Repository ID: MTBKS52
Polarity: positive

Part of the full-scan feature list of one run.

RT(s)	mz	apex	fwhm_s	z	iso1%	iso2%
535	114.970	1.5e1	9	-	-	-
536	158.002	1.5e1	5	-	-	-
536	171.990	1.4e1	8	-	-	-
538	141.955	3.9e1	11	-	-	-
538	139.986	1.8e1	6	-	-	-
539	128.949	5.8e1	19	-	-	-
540	130.965	5.5e1	26	-	-	-
542	159.966	1.4e1	2	-	-	-
542	141.960	4.8e1	5	-	-	-
542	111.980	2.8e1	12	-	-	-
543	154.986	1.6e1	12	-	-	-
544	826.244	2.1e1	5	-	-	-
544	827.259	1.6e1	6	-	-	-
545	369.169	4.4e1	5	-	-	-
545	366.038	2.3e1	12	-	-	-
545	267.121	6.9e1	9	-	-	-
545	184.984	1.5e1	6	-	-	-
546	267.117	7.5e1	5	-	-	-
546	486.089	5.4e1	5	-	-	-
547	139.987	2.1e1	6	-	-	-
547	281.096	5.6e1	12	-	-	-
548	487.096	3.5e1	12	-	-	-
548	467.224	3.2e1	5	-	-	-
548	433.239	5.8e1	11	-	-	-
548	112.957	1.9e1	8	-	-	-
548	140.986	1.8e1	4	-	-	-
549	486.094	5.6e1	3	-	-	-
550	426.122	1.4e1	3	-	-	-
550	128.947	5.0e1	5	-	-	-
551	141.956	3.9e1	5	-	-	-
552	796.318	2.5e1	3	-	-	-
552	369.163	2.5e1	2	-	-	-
552	158.001	1.6e1	5	-	-	-
552	184.979	1.6e1	4	-	-	-
556	141.954	3.5e1	5	-	-	-
556	241.879	1.9e1	11	-	-	-
557	112.958	1.7e1	4	-	-	-
558	115.961	2.4e1	12	-	-	-
558	143.955	2.0e1	7	-	-	-
559	100.507	3.0e1	14	-	-	-
